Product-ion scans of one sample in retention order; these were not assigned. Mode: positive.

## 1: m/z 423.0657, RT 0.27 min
{"moz": [185.043, 203.053, 204.056, 365.106, 366.110, 367.112], "y": [21, 55, 5, 100, 15, 3]}

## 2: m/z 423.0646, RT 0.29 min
{"moz": [185.043, 203.053, 204.056, 365.106, 366.109, 367.110], "y": [20, 55, 3, 100, 12, 2]}

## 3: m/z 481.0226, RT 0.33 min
{"moz": [185.043, 203.053, 204.055, 365.106, 366.109, 367.111], "y": [19, 40, 3, 100, 16, 3]}

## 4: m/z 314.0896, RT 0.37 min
{"moz": [97.028, 136.062, 137.062, 143.032, 164.058, 196.094, 201.061, 202.068, 296.074, 314.086], "y": [13, 100, 7, 15, 11, 14, 9, 7, 9, 10]}

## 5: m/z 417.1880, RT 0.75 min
{"moz": [147.103, 148.113, 149.114, 175.124, 176.109, 315.135, 345.146, 363.154, 381.169, 401.193], "y": [5, 100, 10, 13, 18, 10, 5, 8, 7, 5]}

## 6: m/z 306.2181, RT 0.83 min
{"moz": [121.066, 133.061, 155.118, 161.060, 162.066, 190.122, 218.116, 219.119, 289.196, 306.219], "y": [9, 10, 22, 100, 14, 15, 49, 5, 6, 5]}

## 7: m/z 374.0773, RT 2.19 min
{"moz": [117.034, 135.045, 145.028, 163.039, 164.043, 165.044, 215.050, 273.030], "y": [2, 14, 9, 100, 13, 3, 3, 2]}

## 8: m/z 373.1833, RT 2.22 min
{"moz": [117.036, 135.044, 145.026, 163.039, 164.043, 181.051, 193.045, 195.138, 371.167, 373.182], "y": [4, 12, 7, 100, 10, 3, 3, 4, 6, 10]}

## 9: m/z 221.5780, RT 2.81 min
{"moz": [84.046, 106.041, 119.036, 120.043, 130.050, 132.045, 148.051, 176.057, 177.064, 178.071], "y": [5, 5, 9, 14, 5, 8, 100, 31, 22, 7]}

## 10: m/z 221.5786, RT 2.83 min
{"moz": [108.054, 119.034, 120.045, 132.041, 134.054, 148.051, 176.056, 177.065, 178.073, 195.067], "y": [6, 8, 9, 6, 4, 100, 22, 16, 7, 4]}

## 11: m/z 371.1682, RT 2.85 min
{"moz": [341.161, 369.150, 371.168], "y": [6, 9, 100]}

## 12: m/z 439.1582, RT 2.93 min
{"moz": [120.046, 176.058, 185.042, 202.059, 203.057, 259.074, 277.109, 295.096, 436.248, 439.158], "y": [6, 4, 7, 12, 3, 3, 3, 18, 3, 100]}

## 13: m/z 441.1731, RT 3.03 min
{"moz": [141.024, 174.058, 185.042, 202.052, 279.121, 439.160, 439.225, 441.171], "y": [6, 4, 10, 4, 4, 14, 4, 100]}

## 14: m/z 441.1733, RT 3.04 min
{"moz": [97.029, 121.026, 159.027, 177.054, 204.076, 259.076, 439.162, 441.174], "y": [4, 6, 5, 6, 6, 5, 14, 100]}

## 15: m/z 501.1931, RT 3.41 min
{"moz": [177.054, 317.085, 335.098, 341.121, 369.154, 445.170, 473.164, 474.167, 475.171, 501.194], "y": [4, 6, 3, 2, 4, 2, 100, 23, 5, 84]}

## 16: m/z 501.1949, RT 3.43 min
{"moz": [177.053, 197.119, 317.081, 369.151, 375.128, 473.164, 474.166, 475.170, 499.178, 501.195], "y": [4, 6, 7, 4, 3, 100, 22, 4, 3, 88]}

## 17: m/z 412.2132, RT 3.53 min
{"moz": [86.098, 97.030, 104.108, 109.103, 115.040, 125.001, 147.045, 184.073, 185.078, 412.210], "y": [7, 5, 16, 5, 7, 5, 5, 100, 6, 17]}

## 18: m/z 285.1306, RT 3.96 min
{"moz": [135.045, 153.017, 169.075, 171.043, 198.092, 201.056, 213.058, 223.086, 267.115, 285.131], "y": [10, 9, 6, 8, 18, 33, 6, 15, 7, 100]}

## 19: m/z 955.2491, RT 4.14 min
{"moz": [301.071, 302.074, 303.079, 463.123, 595.166, 596.169], "y": [100, 17, 3, 4, 23, 7]}

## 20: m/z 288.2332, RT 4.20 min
{"moz": [115.056, 135.041, 147.044, 151.096, 200.139, 201.057, 202.024, 203.029, 256.205, 288.233], "y": [3, 3, 2, 3, 3, 19, 2, 3, 3, 100]}

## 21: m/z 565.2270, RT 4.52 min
{"moz": [145.027, 177.054, 178.058, 184.073, 229.141, 271.060, 272.063, 305.104, 321.099, 563.250], "y": [18, 95, 14, 16, 9, 100, 16, 21, 9, 9]}

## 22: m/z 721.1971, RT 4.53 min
{"moz": [145.049, 271.061, 295.060, 301.071, 302.074, 303.077, 305.100, 407.134, 589.158, 721.196], "y": [5, 17, 4, 100, 18, 4, 7, 9, 5, 5]}

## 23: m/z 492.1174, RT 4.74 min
{"moz": [119.049, 147.044, 148.047, 165.054, 309.098, 310.099, 331.078], "y": [4, 100, 9, 4, 12, 2, 14]}

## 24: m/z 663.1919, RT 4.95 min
{"moz": [213.077, 301.071, 302.075, 303.075, 315.087, 622.030], "y": [3, 100, 21, 3, 10, 7]}

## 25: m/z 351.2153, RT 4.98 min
{"moz": [119.087, 147.043, 153.021, 159.120, 181.017, 191.109, 199.025, 349.205, 351.215], "y": [7, 11, 5, 4, 4, 4, 6, 4, 100]}

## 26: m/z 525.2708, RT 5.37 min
{"moz": [109.102, 151.109, 163.040, 203.036, 277.183, 287.086, 523.245, 525.268], "y": [4, 3, 3, 4, 3, 7, 10, 100]}

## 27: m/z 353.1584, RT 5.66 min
{"moz": [119.049, 119.083, 147.044, 147.115, 148.048, 173.029, 217.014, 231.089, 233.042, 353.158], "y": [15, 3, 47, 2, 4, 2, 6, 2, 6, 100]}

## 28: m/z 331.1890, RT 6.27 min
{"moz": [105.071, 133.101, 149.060, 154.027, 161.059, 182.022, 197.045, 198.044, 200.035, 203.033], "y": [12, 15, 10, 12, 11, 14, 100, 8, 8, 7]}

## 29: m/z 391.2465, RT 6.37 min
{"moz": [86.063, 132.065, 391.247], "y": [5, 12, 100]}

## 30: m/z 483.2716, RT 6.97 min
{"moz": [97.103, 98.985, 135.118, 155.011, 173.020, 237.223, 311.259, 312.264, 313.274, 314.280], "y": [3, 8, 4, 21, 9, 3, 100, 20, 21, 4]}

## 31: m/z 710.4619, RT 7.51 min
{"moz": [205.123, 219.139, 301.217, 302.220, 303.223, 347.223, 369.204], "y": [6, 7, 100, 22, 2, 6, 27]}

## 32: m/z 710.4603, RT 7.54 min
{"moz": [205.122, 219.137, 301.217, 302.220, 303.222, 347.223, 361.232, 369.204, 707.405, 708.411], "y": [6, 9, 100, 22, 3, 6, 3, 35, 4, 3]}

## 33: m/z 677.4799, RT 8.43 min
{"moz": [125.003, 184.073, 185.075, 677.480], "y": [2, 100, 4, 47]}

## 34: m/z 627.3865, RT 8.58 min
{"moz": [463.359, 523.380, 542.016, 624.031, 625.038, 627.380], "y": [9, 20, 7, 100, 21, 12]}

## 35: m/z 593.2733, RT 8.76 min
{"moz": [460.234, 461.241, 531.242, 532.247, 533.257, 534.252, 535.257, 590.249, 591.262, 593.276], "y": [2, 2, 4, 4, 9, 5, 2, 3, 41, 100]}

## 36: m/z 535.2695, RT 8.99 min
{"moz": [435.246, 461.241, 506.228, 507.282, 508.268, 535.273], "y": [5, 5, 3, 5, 3, 100]}

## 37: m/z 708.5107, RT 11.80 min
{"moz": [184.072, 495.266, 496.268, 551.327, 552.336, 553.336, 607.390, 608.395, 663.452, 664.458], "y": [57, 76, 20, 97, 39, 10, 100, 48, 90, 53]}

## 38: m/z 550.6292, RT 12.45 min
{"moz": [550.629], "y": [100]}

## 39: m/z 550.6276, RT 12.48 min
{"moz": [549.339, 550.629], "y": [4, 100]}

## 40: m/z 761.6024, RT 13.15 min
{"moz": [89.061, 133.086, 147.102, 177.112, 184.075, 191.129, 754.477, 759.158, 759.263, 759.374], "y": [77, 100, 59, 83, 50, 63, 49, 60, 51, 66]}

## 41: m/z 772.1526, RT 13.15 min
{"moz": [89.060, 133.086, 177.113, 191.128, 768.993, 769.159, 769.263, 769.487, 770.487, 770.599], "y": [95, 100, 69, 71, 70, 71, 68, 84, 76, 73]}

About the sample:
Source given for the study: food metagenome
Instrument: maXis
Preparation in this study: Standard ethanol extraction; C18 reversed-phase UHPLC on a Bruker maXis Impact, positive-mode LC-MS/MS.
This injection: extract: ethanol; material: Herb salt, large amount; method: C18 RP-UHPLC, positive mode, maXis Impact
Title: GFOP - Food - Plate10 complex condiments
MassIVE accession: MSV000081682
